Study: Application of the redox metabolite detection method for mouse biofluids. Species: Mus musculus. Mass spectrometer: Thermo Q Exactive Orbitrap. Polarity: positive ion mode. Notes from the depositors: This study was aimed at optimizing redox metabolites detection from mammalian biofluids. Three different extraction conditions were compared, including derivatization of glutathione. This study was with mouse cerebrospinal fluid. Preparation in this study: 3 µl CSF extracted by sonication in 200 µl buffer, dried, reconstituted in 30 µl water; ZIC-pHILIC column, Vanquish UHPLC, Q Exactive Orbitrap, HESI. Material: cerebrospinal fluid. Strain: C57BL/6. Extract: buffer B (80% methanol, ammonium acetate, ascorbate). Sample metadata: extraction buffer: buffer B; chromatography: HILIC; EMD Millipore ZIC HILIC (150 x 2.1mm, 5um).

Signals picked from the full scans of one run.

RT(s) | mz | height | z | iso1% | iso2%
4 | 74.096 | 9.2e7 | - | - | -
10 | 114.091 | 1.0e6 | - | - | -
14 | 74.113 | 1.8e5 | - | - | -
19 | 74.096 | 5.9e7 | 1 | 0 | -
23 | 74.080 | 1.3e5 | - | - | -
26 | 74.113 | 1.6e5 | - | - | -
33 | 74.096 | 4.3e7 | - | - | -
34 | 74.098 | 4.6e5 | - | - | -
36 | 74.096 | 4.8e7 | - | - | -
42 | 74.114 | 1.3e5 | - | - | -
46 | 135.101 | 5.5e5 | - | - | -
54 | 128.953 | 5.9e5 | - | - | -
54 | 74.079 | 1.3e5 | - | - | -
72 | 74.096 | 3.3e7 | - | - | -
72 | 130.159 | 3.9e6 | - | - | -
72 | 128.953 | 5.5e5 | - | - | -
72 | 135.101 | 5.1e5 | - | - | -
91 | 74.094 | 1.4e5 | - | - | -
96 | 74.096 | 2.7e7 | - | - | -
99 | 74.096 | 1.7e7 | - | - | -
109 | 74.098 | 2.6e5 | - | - | -
112 | 74.099 | 1.5e5 | - | - | -
114 | 74.096 | 1.9e7 | - | - | -
114 | 610.183 | 1.7e5 | 1 | 57 | 44
115 | 449.348 | 3.8e6 | 1 | 25 | 5
115 | 393.285 | 2.8e6 | 1 | 23 | 3
115 | 421.317 | 1.6e6 | 1 | 25 | 4
115 | 376.259 | 1.1e6 | 1 | 22 | 3
117 | 304.175 | 5.3e5 | 1 | 16 | -
117 | 332.206 | 2.9e5 | 1 | 16 | -
120 | 237.196 | 3.2e5 | - | - | -
120 | 421.145 | 1.7e5 | - | - | -
122 | 74.096 | 1.9e7 | - | - | -
122 | 407.269 | 1.8e5 | - | - | -
122 | 270.242 | 1.1e5 | - | - | -
123 | 74.099 | 1.3e5 | - | - | -
126 | 113.060 | 5.2e5 | - | - | -
128 | 613.350 | 4.4e5 | 1 | 28 | -
128 | 219.122 | 3.4e5 | - | - | -
128 | 198.039 | 2.4e5 | - | - | -
128 | 264.180 | 2.2e5 | - | - | -
128 | 238.137 | 1.8e5 | - | - | -
128 | 236.149 | 1.7e5 | - | - | -
129 | 239.998 | 2.1e5 | - | - | -
129 | 293.133 | 1.8e5 | - | - | -
129 | 293.104 | 1.2e5 | - | - | -
130 | 220.088 | 1.6e6 | 1 | 17 | 28
130 | 240.086 | 5.0e5 | - | - | -
130 | 248.076 | 4.2e5 | - | - | -
130 | 115.054 | 3.9e5 | - | - | -
130 | 151.031 | 2.4e5 | - | - | -
130 | 116.062 | 2.1e5 | - | - | -
130 | 235.090 | 1.9e5 | - | - | -
130 | 240.196 | 1.8e5 | - | - | -
130 | 154.023 | 1.3e5 | - | - | -
132 | 238.099 | 3.8e8 | 1 | 14 | 32
132 | 125.015 | 7.5e6 | 1 | 7 | 25
132 | 152.026 | 3.2e5 | - | - | -
132 | 166.042 | 3.1e5 | - | - | -
132 | 129.070 | 1.9e5 | - | - | -
132 | 165.028 | 1.7e5 | - | - | -
132 | 237.092 | 1.3e5 | - | - | -
132 | 168.039 | 1.2e5 | - | - | -
133 | 189.046 | 3.2e5 | - | - | -
133 | 165.010 | 2.7e5 | - | - | -
133 | 240.193 | 1.8e5 | - | - | -
133 | 239.995 | 1.2e5 | - | - | -
133 | 141.010 | 1.1e5 | - | - | -
133 | 167.007 | 1.1e5 | - | - | -
135 | 249.115 | 4.5e6 | 1 | 13 | 32
135 | 238.109 | 2.2e6 | 1 | 15 | 21
135 | 240.083 | 8.3e5 | - | - | -
135 | 238.119 | 5.7e5 | - | - | -
135 | 241.094 | 5.5e5 | - | - | -
135 | 163.031 | 5.2e5 | - | - | -
135 | 365.300 | 2.9e5 | - | - | -
135 | 115.054 | 2.9e5 | - | - | -
135 | 226.180 | 2.8e5 | - | - | -
135 | 394.133 | 2.7e5 | - | - | -
135 | 165.046 | 2.6e5 | - | - | -
135 | 128.016 | 2.2e5 | - | - | -
135 | 244.190 | 2.2e5 | - | - | -
135 | 128.062 | 2.1e5 | - | - | -
135 | 220.082 | 1.6e5 | - | - | -
135 | 538.163 | 1.3e5 | - | - | -
135 | 236.084 | 1.3e5 | - | - | -
135 | 183.101 | 1.2e5 | - | - | -
135 | 117.139 | 1.1e5 | - | - | -
136 | 207.057 | 8.6e6 | 1 | 15 | 34
136 | 179.062 | 2.7e6 | 1 | 15 | 35
136 | 135.101 | 8.9e5 | - | - | -
136 | 191.043 | 1.2e5 | - | - | -
136 | 173.201 | 1.1e5 | - | - | -
138 | 224.083 | 3.4e7 | 1 | 12 | 33
138 | 254.094 | 5.5e6 | 1 | 12 | 30
138 | 354.139 | 3.5e5 | - | - | -
138 | 256.081 | 2.4e5 | - | - | -
138 | 482.404 | 1.1e5 | - | - | -
139 | 309.128 | 1.5e5 | - | - | -
139 | 388.253 | 1.3e5 | - | - | -
141 | 206.073 | 2.6e5 | - | - | -
141 | 250.092 | 1.4e5 | - | - | -
141 | 326.107 | 1.3e5 | - | - | -
141 | 117.091 | 1.2e5 | - | - | -
142 | 135.101 | 2.6e6 | 1 | 9 | -
142 | 230.066 | 1.8e6 | 1 | 9 | -
142 | 162.076 | 3.0e5 | - | - | -
142 | 89.060 | 2.1e5 | - | - | -
142 | 344.227 | 1.8e5 | - | - | -
142 | 152.128 | 1.8e5 | - | - | -
142 | 73.065 | 1.8e5 | - | - | -
142 | 130.050 | 1.7e5 | - | - | -
142 | 251.175 | 1.3e5 | - | - | -
142 | 192.086 | 1.2e5 | - | - | -
144 | 218.066 | 1.7e6 | 1 | 11 | -
144 | 281.134 | 6.9e5 | 1 | 12 | -
144 | 186.040 | 1.1e5 | - | - | -
145 | 300.201 | 3.2e5 | - | - | -
145 | 283.175 | 1.8e5 | - | - | -
145 | 232.081 | 1.4e5 | - | - | -
145 | 328.232 | 1.2e5 | - | - | -
147 | 74.096 | 1.5e7 | - | - | -
147 | 235.099 | 5.8e6 | 1 | 14 | 31
147 | 192.159 | 4.4e6 | 1 | 9 | -
147 | 222.097 | 1.4e6 | 1 | 11 | -
147 | 183.076 | 6.9e5 | - | - | -
147 | 185.056 | 5.7e5 | - | - | -
147 | 350.107 | 4.9e5 | - | - | -
147 | 305.050 | 2.2e5 | - | - | -
147 | 274.091 | 1.8e5 | - | - | -
147 | 309.253 | 1.5e5 | - | - | -
147 | 174.149 | 1.5e5 | - | - | -
147 | 199.108 | 1.4e5 | - | - | -
147 | 276.071 | 1.2e5 | - | - | -
148 | 239.148 | 1.0e6 | 1 | 11 | -
148 | 242.065 | 1.0e6 | 1 | 17 | -
148 | 265.110 | 8.9e5 | 1 | 18 | 29
148 | 244.081 | 4.0e5 | - | - | -
148 | 203.055 | 3.6e5 | - | - | -
148 | 284.206 | 3.6e5 | - | - | -
148 | 284.196 | 2.8e5 | 1 | 18 | -
148 | 256.175 | 2.5e5 | - | - | -
151 | 74.096 | 1.3e7 | - | - | -
153 | 240.078 | 1.7e6 | 1 | 14 | 36
153 | 295.120 | 5.3e5 | 1 | 14 | 29
153 | 185.092 | 3.6e5 | - | - | -
153 | 215.066 | 1.1e5 | - | - | -
153 | 295.237 | 1.1e5 | - | - | -
153 | 209.073 | 1.1e5 | - | - | -
154 | 195.123 | 2.0e6 | 1 | 8 | -
154 | 237.105 | 4.2e5 | - | - | -
154 | 240.180 | 3.5e5 | - | - | -
154 | 221.101 | 2.6e5 | - | - | -
154 | 214.071 | 1.2e5 | - | - | -
157 | 226.071 | 1.7e5 | - | - | -
157 | 212.149 | 1.1e5 | - | - | -
159 | 221.110 | 4.2e7 | 1 | 12 | 4
159 | 141.066 | 1.3e6 | 1 | 7 | -
159 | 260.076 | 4.0e5 | 1 | 12 | -
159 | 109.040 | 2.8e5 | - | - | -
159 | 222.109 | 2.6e5 | - | - | -
159 | 476.394 | 1.5e5 | - | - | -
159 | 139.086 | 1.4e5 | - | - | -
159 | 325.131 | 1.3e5 | - | - | -
159 | 240.114 | 1.2e5 | - | - | -
159 | 620.436 | 1.1e5 | - | - | -
159 | 322.112 | 1.1e5 | - | - | -
160 | 199.071 | 8.4e5 | 1 | 9 | -
160 | 252.107 | 1.8e5 | - | - | -
160 | 127.086 | 1.6e5 | - | - | -
160 | 155.045 | 1.2e5 | - | - | -
162 | 251.094 | 3.1e5 | - | - | -
162 | 181.026 | 2.1e5 | - | - | -
162 | 169.133 | 1.6e5 | - | - | -
163 | 104.070 | 3.3e5 | - | - | -
165 | 229.031 | 8.9e5 | 1 | 9 | -
165 | 251.013 | 2.2e5 | - | - | -
165 | 224.077 | 2.1e5 | - | - | -
165 | 207.050 | 1.7e5 | - | - | -
165 | 211.180 | 1.3e5 | - | - | -
166 | 125.071 | 3.1e5 | - | - | -
166 | 292.102 | 1.9e5 | - | - | -
166 | 246.097 | 1.8e5 | - | - | -
166 | 228.086 | 1.8e5 | - | - | -
166 | 281.222 | 1.6e5 | - | - | -
166 | 184.024 | 1.3e5 | - | - | -
166 | 161.044 | 1.2e5 | - | - | -
166 | 189.039 | 1.2e5 | - | - | -
166 | 215.102 | 1.1e5 | - | - | -
166 | 271.042 | 1.1e5 | - | - | -
168 | 216.050 | 1.2e5 | - | - | -
168 | 266.086 | 1.1e5 | - | - | -
169 | 95.024 | 5.4e5 | - | - | -
171 | 127.050 | 6.3e6 | 1 | 6 | 1
171 | 113.034 | 4.2e5 | - | - | -
172 | 151.096 | 1.7e6 | 1 | 7 | -
172 | 168.123 | 4.1e5 | - | - | -
172 | 170.045 | 2.0e5 | - | - | -
172 | 196.154 | 1.2e5 | - | - | -
172 | 267.206 | 1.1e5 | - | - | -
